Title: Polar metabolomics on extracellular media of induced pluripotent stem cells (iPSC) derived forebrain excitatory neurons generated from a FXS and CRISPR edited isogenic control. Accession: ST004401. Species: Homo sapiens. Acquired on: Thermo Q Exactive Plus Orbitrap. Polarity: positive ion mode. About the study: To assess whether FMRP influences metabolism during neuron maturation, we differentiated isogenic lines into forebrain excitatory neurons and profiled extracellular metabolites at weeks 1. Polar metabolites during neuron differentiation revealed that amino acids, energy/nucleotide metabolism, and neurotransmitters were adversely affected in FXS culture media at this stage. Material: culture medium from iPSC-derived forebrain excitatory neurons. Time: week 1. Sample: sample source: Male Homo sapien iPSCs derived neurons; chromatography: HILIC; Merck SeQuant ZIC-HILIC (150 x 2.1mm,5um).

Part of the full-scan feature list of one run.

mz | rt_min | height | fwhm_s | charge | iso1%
144.066 | 5.37 | 1.1e6 | 36 | - | -
139.119 | 5.37 | 9.3e5 | 6 | - | -
224.128 | 5.40 | 1.5e6 | 154 | 1 | 17
190.107 | 5.42 | 6.8e5 | 24 | - | -
217.155 | 5.42 | 5.1e5 | 14 | 1 | 14
87.100 | 5.47 | 1.7e6 | 17 | - | -
139.119 | 5.47 | 1.4e6 | 10 | - | -
104.071 | 5.47 | 1.0e6 | 11 | - | -
144.102 | 5.47 | 8.8e5 | 17 | - | -
136.062 | 5.49 | 2.6e6 | 9 | - | -
168.077 | 5.49 | 1.3e6 | 13 | 1 | 10
124.087 | 5.52 | 2.4e6 | 7 | 1 | 6
214.091 | 5.52 | 1.1e6 | 50 | 1 | 9
95.061 | 5.52 | 1.0e6 | 32 | - | -
124.087 | 5.54 | 2.5e6 | 14 | 1 | 6
534.123 | 5.54 | 5.2e5 | 33 | - | -
975.383 | 5.57 | 5.3e5 | 30 | - | -
198.087 | 5.59 | 2.6e6 | 16 | 1 | 9
450.194 | 5.59 | 1.3e6 | 11 | 1 | 23
88.076 | 5.61 | 2.2e6 | 20 | - | -
284.163 | 5.61 | 1.1e6 | 16 | - | -
239.148 | 5.66 | 6.8e5 | 11 | - | -
477.204 | 5.68 | 1.1e8 | 18 | 1 | 18
86.097 | 5.68 | 8.0e7 | 14 | - | -
715.303 | 5.68 | 5.2e6 | 14 | 1 | 34
239.069 | 5.68 | 1.6e6 | 6 | - | -
204.123 | 5.68 | 5.7e5 | 18 | - | -
99.091 | 5.71 | 8.4e5 | 18 | - | -
239.106 | 5.73 | 1.0e9 | 18 | 1 | 8
133.099 | 5.73 | 7.5e5 | 7 | - | -
152.037 | 5.73 | 6.0e5 | 17 | - | -
370.200 | 5.75 | 1.7e7 | 16 | 1 | 16
132.109 | 5.75 | 1.6e6 | 13 | - | -
132.096 | 5.75 | 7.8e5 | 11 | - | -
79.042 | 5.75 | 5.9e5 | 21 | - | -
86.097 | 5.78 | 1.8e8 | 8 | 1 | 6
239.122 | 5.78 | 2.1e6 | 21 | - | -
132.096 | 5.78 | 1.6e6 | 14 | - | -
239.086 | 5.78 | 1.5e6 | 16 | - | -
80.050 | 5.78 | 9.8e5 | 13 | - | -
953.401 | 5.78 | 7.3e5 | 20 | - | -
92.111 | 5.78 | 6.6e5 | 14 | - | -
239.129 | 5.80 | 8.4e5 | 21 | - | -
239.155 | 5.80 | 4.9e5 | 13 | - | -
132.102 | 5.83 | 2.8e8 | 17 | 1 | 0
133.105 | 5.83 | 1.9e7 | 17 | 1 | 3
173.128 | 5.83 | 9.2e5 | 18 | - | -
533.124 | 5.83 | 8.4e5 | 30 | - | -
87.094 | 5.83 | 7.4e5 | 13 | - | -
86.100 | 5.85 | 1.3e6 | 10 | - | -
238.986 | 5.85 | 7.9e5 | 21 | - | -
501.182 | 5.85 | 4.9e5 | 17 | - | -
535.120 | 5.87 | 5.2e5 | 18 | - | -
132.087 | 5.87 | 5.2e5 | 14 | - | -
86.097 | 5.90 | 1.7e8 | 7 | 1 | 6
297.159 | 5.90 | 6.8e5 | 18 | - | -
737.285 | 5.92 | 2.4e6 | 18 | 1 | 34
388.157 | 5.92 | 1.2e6 | 11 | 1 | 16
132.081 | 5.92 | 9.4e5 | 7 | - | -
150.058 | 5.94 | 3.0e7 | 14 | 1 | 5
104.053 | 5.94 | 3.9e6 | 11 | 1 | 6
87.094 | 5.94 | 6.0e5 | 4 | - | -
133.032 | 5.97 | 1.2e7 | 14 | 1 | 6
443.196 | 5.97 | 7.2e6 | 11 | 1 | 22
156.072 | 5.97 | 1.5e6 | 14 | - | -
262.128 | 5.97 | 7.9e5 | 16 | - | -
102.055 | 5.97 | 6.7e5 | 16 | - | -
86.100 | 5.97 | 6.3e5 | 17 | - | -
753.251 | 5.97 | 4.9e5 | 9 | - | -
188.071 | 5.99 | 6.9e7 | 16 | 1 | 12
499.187 | 5.99 | 4.7e6 | 17 | 1 | 20
159.092 | 5.99 | 2.0e6 | 14 | 1 | 12
118.065 | 5.99 | 1.6e6 | 16 | 1 | 8
170.060 | 5.99 | 5.6e5 | 14 | - | -
138.049 | 5.99 | 5.2e5 | 14 | - | -
111.092 | 5.99 | 5.0e5 | 37 | - | -
759.267 | 5.99 | 5.0e5 | 9 | - | -
205.097 | 6.01 | 4.1e7 | 16 | 1 | 11
261.088 | 6.04 | 1.3e7 | 14 | 1 | 8
146.060 | 6.04 | 3.4e6 | 14 | 1 | 10
277.062 | 6.04 | 2.7e6 | 21 | 1 | 10
144.081 | 6.04 | 1.5e6 | 16 | - | -
139.050 | 6.04 | 1.4e6 | 6 | - | -
472.176 | 6.04 | 6.6e5 | 11 | 1 | 13
521.169 | 6.04 | 5.0e5 | 11 | - | -
130.159 | 6.06 | 1.9e6 | 13 | 1 | 9
227.079 | 6.06 | 4.8e5 | 10 | - | -
283.070 | 6.09 | 8.5e5 | 16 | 1 | 15
130.159 | 6.13 | 1.8e6 | 23 | - | -
127.087 | 6.13 | 7.0e5 | 24 | - | -
139.050 | 6.16 | 2.6e6 | 12 | 1 | 6
147.113 | 6.16 | 8.9e5 | 37 | - | -
113.108 | 6.16 | 7.7e5 | 14 | - | -
144.066 | 6.16 | 6.6e5 | 27 | - | -
302.121 | 6.16 | 6.3e5 | 12 | 1 | 15
88.076 | 6.18 | 2.8e6 | 33 | - | -
133.032 | 6.18 | 1.5e6 | 7 | - | -
104.071 | 6.18 | 1.2e6 | 26 | - | -
280.139 | 6.21 | 1.7e6 | 20 | 1 | 12
131.118 | 6.23 | 3.2e6 | 36 | 1 | 7
